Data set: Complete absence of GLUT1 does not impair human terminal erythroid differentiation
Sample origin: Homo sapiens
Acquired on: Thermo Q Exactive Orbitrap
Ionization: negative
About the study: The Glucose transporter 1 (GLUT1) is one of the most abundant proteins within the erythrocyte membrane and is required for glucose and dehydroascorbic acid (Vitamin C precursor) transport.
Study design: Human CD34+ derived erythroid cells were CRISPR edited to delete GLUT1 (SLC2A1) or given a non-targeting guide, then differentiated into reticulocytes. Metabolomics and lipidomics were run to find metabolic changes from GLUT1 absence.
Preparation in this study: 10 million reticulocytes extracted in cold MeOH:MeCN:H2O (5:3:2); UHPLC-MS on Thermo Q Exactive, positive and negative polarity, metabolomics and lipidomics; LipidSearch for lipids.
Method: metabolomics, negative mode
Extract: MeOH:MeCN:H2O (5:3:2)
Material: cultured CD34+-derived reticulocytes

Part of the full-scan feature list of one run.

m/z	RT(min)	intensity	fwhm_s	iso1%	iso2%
90.932	0.43	1.4e3	5	-	-
187.133	0.43	1.3e3	4	-	-
161.011	0.43	1.3e3	3	-	-
581.140	0.44	1.7e3	18	-	-
261.026	0.44	1.6e3	2	-	-
194.939	0.44	1.5e3	7	-	-
152.885	0.45	3.8e3	5	-	-
747.137	0.45	1.6e3	5	-	-
144.922	0.45	1.5e3	7	-	-
639.128	0.46	3.2e3	6	-	-
99.007	0.46	2.1e3	2	-	-
144.110	0.46	1.8e3	22	-	-
111.044	0.46	1.7e3	5	-	-
134.023	0.46	1.5e3	16	-	-
157.049	0.46	1.5e3	4	-	-
805.105	0.46	1.4e3	4	-	-
114.055	0.46	1.4e3	6	-	-
163.022	0.46	1.3e3	11	-	-
656.160	0.46	1.3e3	6	-	-
216.054	0.46	1.2e3	5	-	-
174.955	0.47	9.4e3	19	-	-
123.007	0.47	2.4e3	3	-	-
174.860	0.47	1.7e3	18	-	-
174.946	0.47	1.6e3	4	-	-
159.938	0.47	1.6e3	6	-	-
200.889	0.47	1.5e3	18	-	-
269.861	0.47	1.4e3	5	-	-
304.940	0.47	1.4e3	4	-	-
164.034	0.47	1.4e3	4	-	-
164.963	0.47	1.3e3	2	-	-
200.173	0.47	1.3e3	15	-	-
241.062	0.47	1.2e3	4	-	-
113.988	0.48	1.5e3	16	-	-
130.050	0.48	2.1e3	3	-	-
159.978	0.48	1.8e3	4	-	-
364.026	0.49	6.5e4	2	-	-
447.942	0.49	7.0e3	2	-	-
417.993	0.50	1.9e4	2	-	-
358.018	0.50	1.7e4	2	-	-
308.916	0.50	1.0e4	2	-	-
86.023	0.50	9.7e3	2	-	-
929.075	0.50	9.0e3	3	-	-
679.082	0.50	6.9e3	2	-	-
346.867	0.51	3.8e4	2	-	-
78.956	0.51	2.0e4	2	-	-
96.958	0.51	1.8e4	1	-	-
324.918	0.51	1.4e4	3	-	-
136.039	0.51	7.2e3	3	-	-
170.045	0.51	5.7e3	2	-	-
302.907	0.51	5.7e3	2	-	-
601.009	0.51	5.2e3	2	-	-
77.715	0.51	4.7e3	2	-	-
682.040	0.51	4.8e4	2	17	-
196.061	0.51	3.8e4	3	14	-
594.004	0.51	3.6e4	3	-	-
137.531	0.51	3.2e4	3	-	-
552.893	0.51	3.1e4	2	-	-
226.996	0.51	2.9e4	6	-	-
827.058	0.51	2.7e4	2	28	-
626.930	0.51	2.5e4	3	-	-
388.944	0.51	2.5e4	5	-	-
688.046	0.51	2.3e4	2	-	-
596.086	0.51	2.3e4	1	-	-
438.082	0.51	2.0e4	3	-	-
210.539	0.51	1.8e4	3	-	-
849.040	0.51	1.8e4	2	-	-
570.037	0.51	1.7e4	2	-	-
424.010	0.51	1.6e4	3	-	-
396.994	0.51	1.4e4	3	-	-
213.063	0.51	1.3e4	3	-	-
438.914	0.51	1.2e4	2	-	-
198.040	0.51	1.1e4	4	-	-
175.024	0.51	1.1e4	3	-	-
606.952	0.51	9.7e3	2	-	-
645.014	0.51	9.6e3	3	-	-
528.037	0.51	9.1e3	3	-	-
418.955	0.51	8.7e3	2	-	-
793.927	0.51	8.4e3	3	-	-
563.903	0.51	7.3e3	3	-	-
555.027	0.51	7.0e3	2	-	-
72.639	0.51	6.9e3	2	-	-
447.137	0.51	6.6e3	2	-	-
404.131	0.51	6.2e3	2	-	-
102.055	0.51	6.1e3	2	-	-
286.068	0.52	6.0e4	6	-	-
284.911	0.52	4.2e4	3	-	-
481.977	0.52	2.5e4	4	-	-
148.963	0.52	2.1e4	6	-	-
122.984	0.52	2.1e4	5	-	-
296.498	0.52	2.0e4	3	-	-
514.038	0.52	1.9e4	3	-	-
113.023	0.52	1.9e4	4	-	-
107.520	0.52	1.8e4	2	-	-
678.985	0.52	1.7e4	4	-	-
129.028	0.52	1.3e4	2	-	-
128.070	0.52	1.3e4	2	-	-
230.529	0.52	1.1e4	3	-	-
322.003	0.52	1.0e4	2	-	-
152.533	0.52	9.2e3	2	-	-
215.043	0.52	8.0e3	3	-	-
